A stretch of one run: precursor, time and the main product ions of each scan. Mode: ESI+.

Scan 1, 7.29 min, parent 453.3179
- WEAK (up to 20%): 451.3103, 451.2824, 239.1434, 165.0898, 436.3603, 414.1951, 395.2544, 357.1476, 231.1448
- STRONG (over 20%): 453.3159

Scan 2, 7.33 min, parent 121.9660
- WEAK (up to 20%): 103.9552, 113.9636, 100.9451, 91.0579, 80.9383
- STRONG (over 20%): 121.9671

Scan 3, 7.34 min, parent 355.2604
- WEAK (up to 20%): 353.2640, 339.2893, 333.1640, 265.2480, 247.2421, 315.1652, 351.1838, 331.3083, 132.0983
- STRONG (over 20%): 355.2581

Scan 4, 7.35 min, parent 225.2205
- WEAK (up to 20%): 111.1171, 125.1340, 123.1168, 97.1016, 96.0896
- STRONG (over 20%): 95.0852, 109.1015, 225.2180, 85.1023, 81.0698

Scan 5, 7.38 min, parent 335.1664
- WEAK (up to 20%): 333.1515, 315.2661, 331.1317, 297.2556, 283.1024, 314.1438, 202.9969, 127.9961
- STRONG (over 20%): 335.1672, 333.2387

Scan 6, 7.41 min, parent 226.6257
- WEAK (up to 20%): 97.1011, 188.0025, 162.9906, 121.1044, 143.9554, 131.9744, 191.1796, 166.9825, 184.9504
- STRONG (over 20%): 164.9859

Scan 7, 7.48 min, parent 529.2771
- WEAK (up to 20%): 409.3296, 449.3854, 527.3903, 527.2855, 527.3206, 97.0990, 136.1247, 450.3836, 157.1062
- STRONG (over 20%): 529.2778

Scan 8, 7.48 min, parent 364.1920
- WEAK (up to 20%): 321.1498, 339.1797, 364.1929, 323.1642, 217.0448, 322.1538, 141.0910, 134.9736
- STRONG (over 20%): 341.1770, 342.1811

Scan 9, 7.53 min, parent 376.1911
- WEAK (up to 20%): 333.1621, 335.1582, 122.9523, 313.1383, 355.1783, 353.2932, 227.0286
- STRONG (over 20%): 353.1755, 354.1789, 351.1639

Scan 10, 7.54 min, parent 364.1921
- WEAK (up to 20%): 342.1783, 215.0344, 321.1462, 364.1871, 323.1615, 339.1720, 179.0516, 193.0685, 362.1830
- STRONG (over 20%): 341.1744

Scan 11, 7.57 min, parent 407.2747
- WEAK (up to 20%): 219.0339, 405.1831, 204.0923, 107.0837, 362.1860, 350.1508
- STRONG (over 20%): 407.2752, 341.1794, 405.2962, 342.1755

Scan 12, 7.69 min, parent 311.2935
- WEAK (up to 20%): 271.2757, 234.8889, 110.1039, 221.1157, 101.0574
- STRONG (over 20%): 311.2906, 270.2788, 247.2407, 265.2473, 111.1189

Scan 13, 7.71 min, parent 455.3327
- WEAK (up to 20%): 230.2218, 201.1803, 307.0011, 326.2249, 186.1262, 128.0675, 284.8238, 253.0370
- STRONG (over 20%): 455.3304, 229.2137

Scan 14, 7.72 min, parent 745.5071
- WEAK (up to 20%): 743.4812, 373.2675, 284.2684, 743.5121, 238.1537, 230.0737, 463.2617, 241.1488, 471.2682
- STRONG (over 20%): 745.5091

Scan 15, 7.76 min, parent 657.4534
- WEAK (up to 20%): 355.1944, 619.4384, 337.1806, 335.1725, 311.2934, 620.4373, 339.2893, 375.2001, 429.1898
- STRONG (over 20%): 657.4575

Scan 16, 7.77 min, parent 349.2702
- WEAK (up to 20%): 306.2454, 347.1820, 347.2531, 305.2521, 333.2849, 97.0682, 196.9886, 178.1714, 307.2540
- STRONG (over 20%): 349.2690

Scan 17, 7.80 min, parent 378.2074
- WEAK (up to 20%): 356.1932, 335.1658, 357.1945, 337.1817, 378.2066, 353.1996, 361.3050, 353.1762, 354.1851
- STRONG (over 20%): 355.1906

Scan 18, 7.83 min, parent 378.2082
- WEAK (up to 20%): 337.1903, 378.2097, 197.0378, 209.0217, 353.2060, 233.0462, 179.0495, 154.9765
- STRONG (over 20%): 355.1904, 356.1935

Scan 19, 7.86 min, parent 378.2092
- WEAK (up to 20%): 222.0681, 249.1015, 251.2651, 285.2737
- STRONG (over 20%): 355.1923, 335.1668, 132.9878, 319.3016, 376.2875, 264.0879

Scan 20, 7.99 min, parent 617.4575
- WEAK (up to 20%): 615.3950, 97.0644, 97.1060, 453.0645, 235.1646, 183.1083, 300.1438, 381.3158, 288.1419
- STRONG (over 20%): 617.4580

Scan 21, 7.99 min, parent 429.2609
- WEAK (up to 20%): 427.2272, 206.1638, 295.1342, 427.3861, 427.3409, 278.1484, 341.2191, 427.3063, 134.0895
- STRONG (over 20%): 429.2611

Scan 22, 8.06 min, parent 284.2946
- STRONG (over 20%): 243.2273, 101.0610, 215.1939, 237.1106, 97.1040, 227.2035, 265.2555, 109.1010, 244.2333, 195.0987

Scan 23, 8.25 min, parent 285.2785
- STRONG (over 20%): 129.0902, 97.0646, 202.1853, 231.0056, 89.0545, 265.2137, 248.8773, 243.2220, 267.2646, 163.1497

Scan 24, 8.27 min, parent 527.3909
- WEAK (up to 20%): 524.3614, 524.8599, 269.2457, 525.3459, 258.2106, 167.1036, 195.1386, 509.4005, 227.0571
- STRONG (over 20%): 527.3924

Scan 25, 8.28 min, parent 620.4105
- STRONG (over 20%): 620.4170, 540.0155, 221.0764, 191.1476, 95.0847, 135.0848, 97.1012, 257.2397, 320.2037, 270.0385

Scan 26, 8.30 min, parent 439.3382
- STRONG (over 20%): 439.3368, 185.1332, 209.0796, 437.1542, 241.2178, 250.1153, 239.1821, 267.1159, 196.9910, 254.2312

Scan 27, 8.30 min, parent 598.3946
- STRONG (over 20%): 598.3908, 177.1129, 565.3958, 138.1376, 409.2859, 117.0926, 203.1309, 99.0807, 140.9587, 175.1305

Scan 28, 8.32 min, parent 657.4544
- WEAK (up to 20%): 655.4740, 441.7018, 168.1371, 242.2924, 224.1199, 563.3753, 80.9528, 248.1428, 382.2280
- STRONG (over 20%): 657.4476

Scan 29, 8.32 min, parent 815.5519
- WEAK (up to 20%): 443.2769, 813.5441, 813.4874, 295.2632, 507.4180, 230.1455, 199.1288, 327.1841, 527.4017
- STRONG (over 20%): 815.5448

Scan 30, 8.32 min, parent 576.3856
- STRONG (over 20%): 576.3854, 573.4023, 125.0721, 275.1308, 245.1506, 363.2569, 459.3202, 255.2307, 561.4200, 92.0611

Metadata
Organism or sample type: Homo sapiens
MS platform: maXis
Study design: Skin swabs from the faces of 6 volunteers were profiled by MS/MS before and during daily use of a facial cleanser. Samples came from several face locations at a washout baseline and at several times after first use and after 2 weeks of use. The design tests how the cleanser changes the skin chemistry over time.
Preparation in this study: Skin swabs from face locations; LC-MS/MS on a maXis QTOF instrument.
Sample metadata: treatment: Colgate facial cleanser; material: facial skin swab; time: day 14, 88 hours after use
Study: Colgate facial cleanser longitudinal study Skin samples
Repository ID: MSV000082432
